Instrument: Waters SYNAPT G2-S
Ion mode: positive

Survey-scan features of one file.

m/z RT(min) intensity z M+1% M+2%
241.882 1.81 2.1e2 - - -
100.926 1.83 2.3e2 - - -
142.956 1.83 2.2e2 - - -
172.973 1.83 1.2e2 - - -
199.004 1.83 9.4e1 - - -
312.329 1.83 6.7e1 - - -
229.138 1.84 2.0e2 - - -
197.124 1.84 1.9e2 - - -
174.144 1.84 1.4e2 - - -
213.883 1.84 1.3e2 - - -
112.948 1.84 1.1e2 - - -
139.957 1.85 3.0e2 - - -
258.889 1.85 1.3e2 - - -
70.935 1.85 1.3e2 - - -
158.968 1.85 1.2e2 - - -
280.872 1.85 9.8e1 - - -
103.949 1.85 9.2e1 - - -
177.954 1.85 8.6e1 - - -
302.080 1.85 6.6e1 - - -
99.962 1.86 2.5e2 - - -
152.973 1.86 1.3e2 - - -
114.959 1.88 3.1e2 - - -
145.029 1.88 1.6e2 - - -
260.936 1.88 1.3e2 - - -
270.919 1.88 1.1e2 - - -
140.087 1.88 1.0e2 - - -
98.963 1.92 2.8e2 - - -
142.961 1.92 2.7e2 - - -
151.918 1.92 2.0e2 - - -
116.968 1.92 1.7e2 - - -
138.959 1.92 1.6e2 - - -
172.125 1.92 1.2e2 - - -
193.912 1.92 1.0e2 - - -
88.974 1.92 9.0e1 - - -
124.966 1.92 7.2e1 - - -
161.090 1.93 1.5e2 - - -
135.075 1.93 1.4e2 - - -
193.920 1.93 1.4e2 - - -
101.957 1.94 1.5e2 - - -
212.969 1.94 6.4e1 - - -
98.967 1.95 2.0e2 - - -
141.978 1.95 2.0e2 - - -
296.907 1.95 1.2e2 - - -
192.945 1.96 3.7e2 - - -
126.965 1.96 2.2e2 - - -
201.883 1.96 2.2e2 - - -
262.860 1.96 1.6e2 - - -
136.915 1.96 1.7e2 - - -
209.979 1.96 1.4e2 - - -
274.881 1.96 1.0e2 - - -
111.961 1.97 3.3e2 - - -
214.915 1.97 2.4e2 - - -
92.960 1.97 1.3e2 - - -
130.961 1.97 1.0e2 - - -
174.123 1.97 1.0e2 - - -
96.930 1.97 1.0e2 - - -
114.977 1.97 9.8e1 - - -
194.935 1.97 8.3e1 - - -
137.958 1.97 3.3e2 - - -
429.247 1.97 1.9e2 - - -
122.053 1.97 1.8e2 - - -
391.265 1.97 1.1e2 - - -
156.954 1.97 1.0e2 - - -
114.955 1.97 7.1e1 - - -
139.982 1.99 4.2e2 - - -
192.155 1.99 4.1e2 - - -
105.027 1.99 1.2e2 - - -
218.862 1.99 9.7e1 - - -
104.003 2.00 2.6e2 - - -
251.908 2.00 8.9e1 - - -
171.144 2.00 3.8e2 - - -
183.108 2.00 3.6e2 - - -
142.960 2.00 2.7e2 - - -
166.954 2.00 2.2e2 - - -
192.915 2.00 8.6e1 - - -
130.001 2.02 1.8e2 - - -
209.921 2.02 1.7e2 - - -
162.932 2.02 1.0e2 - - -
230.887 2.02 3.6e2 - - -
268.911 2.02 2.5e2 - - -
142.957 2.02 2.4e2 - - -
143.953 2.02 1.6e2 - - -
154.981 2.02 1.3e2 - - -
207.981 2.02 1.2e2 - - -
268.907 2.04 2.7e2 - - -
413.274 2.04 2.2e2 - - -
126.980 2.04 1.6e2 - - -
172.128 2.04 1.4e2 - - -
90.970 2.04 1.2e2 - - -
179.911 2.04 9.7e1 - - -
222.956 2.05 1.6e2 - - -
279.866 2.05 1.6e2 - - -
193.924 2.05 1.4e2 - - -
312.327 2.07 3.4e2 - - -
170.974 2.07 3.0e2 - - -
284.296 2.07 1.8e2 - - -
173.926 2.07 1.2e2 - - -
197.127 2.07 1.1e2 - - -
171.972 2.07 9.3e1 - - -
184.989 2.08 2.4e2 - - -
195.908 2.09 2.5e2 - - -
383.264 2.09 1.4e2 - - -
149.017 2.09 2.6e2 - - -
193.926 2.09 2.2e2 - - -
197.124 2.09 2.0e2 - - -
220.932 2.09 1.4e2 - - -
191.940 2.13 2.3e2 - - -
126.965 2.13 2.2e2 - - -
209.977 2.13 2.1e2 - - -
94.959 2.13 1.7e2 - - -
141.930 2.13 1.4e2 - - -
131.944 2.13 9.3e1 - - -
102.007 2.15 2.3e2 - - -
367.269 2.15 1.1e2 - - -
125.980 2.16 2.2e2 - - -
223.904 2.16 1.8e2 - - -
181.930 2.16 1.4e2 - - -
140.997 2.17 2.5e2 - - -
187.123 2.17 1.5e2 - - -
281.100 2.17 1.2e2 - - -
112.964 2.17 1.0e2 - - -
152.974 2.18 1.6e2 - - -
204.112 2.18 1.0e2 - - -
202.891 2.18 9.8e1 - - -
269.921 2.18 7.8e1 - - -
246.860 2.19 2.6e2 - - -
392.826 2.19 8.9e1 - - -
195.910 2.20 2.6e2 - - -
109.963 2.20 2.4e2 - - -
100.925 2.20 1.9e2 - - -
173.925 2.20 1.9e2 - - -
131.998 2.20 1.5e2 - - -
179.059 2.20 1.5e2 - - -
207.981 2.20 8.4e1 - - -
181.104 2.22 2.0e2 - - -
185.990 2.22 9.6e1 - - -
218.862 2.22 6.7e1 - - -
144.975 2.22 1.3e2 - - -
172.972 2.22 1.1e2 - - -
317.052 2.22 9.7e1 - - -
86.946 2.22 9.1e1 - - -
168.946 2.22 8.2e1 - - -
170.092 2.23 1.5e2 - - -
103.949 2.23 1.4e2 - - -
135.037 2.23 9.1e1 - - -
212.915 2.23 8.1e1 - - -
124.950 2.24 2.5e2 - - -
199.176 2.24 2.0e2 - - -
280.874 2.24 1.0e2 - - -
260.936 2.24 9.6e1 - - -
219.931 2.25 1.9e2 - - -
190.929 2.25 1.5e2 - - -
229.139 2.26 2.0e2 - - -
96.965 2.26 1.6e2 - - -
195.908 2.27 3.3e2 - - -
177.945 2.27 1.8e2 - - -
184.882 2.27 1.5e2 - - -
101.957 2.27 1.1e2 - - -
229.860 2.27 7.9e1 - - -
115.000 2.27 6.9e1 - - -
142.955 2.28 2.2e2 - - -
268.912 2.28 1.8e2 - - -
192.935 2.28 1.8e2 - - -
194.116 2.28 1.4e2 - - -
140.087 2.28 1.3e2 - - -
156.957 2.28 1.2e2 - - -
88.975 2.28 1.1e2 - - -
135.983 2.28 7.8e1 - - -
200.138 2.29 3.4e2 - - -
150.908 2.29 1.6e2 - - -
126.982 2.29 1.4e2 - - -
199.144 2.29 1.3e2 - - -
207.984 2.29 1.3e2 - - -
132.989 2.29 9.9e1 - - -
151.917 2.30 2.0e2 - - -
193.926 2.30 1.5e2 - - -
247.889 2.30 9.6e1 - - -
183.107 2.30 2.0e2 - - -
197.123 2.30 1.8e2 - - -
219.934 2.30 1.7e2 - - -
209.978 2.30 1.6e2 - - -
92.960 2.30 1.2e2 - - -
213.884 2.30 7.2e1 - - -
98.978 2.31 1.1e2 - - -
114.977 2.31 9.6e1 - - -
158.969 2.31 7.0e1 - - -
201.884 2.35 1.3e2 - - -
160.960 2.35 1.0e2 - - -
130.959 2.35 1.0e2 - - -
143.953 2.35 9.2e1 - - -
162.933 2.36 1.0e2 - - -
126.966 2.36 2.6e2 - - -
413.274 2.36 2.1e2 - - -
93.968 2.36 1.5e2 - - -
195.997 2.36 1.4e2 - - -
94.954 2.36 8.7e1 - - -
173.926 2.37 1.3e2 - - -
181.926 2.37 1.0e2 - - -
192.146 2.37 1.0e2 - - -
137.958 2.37 4.0e2 - - -
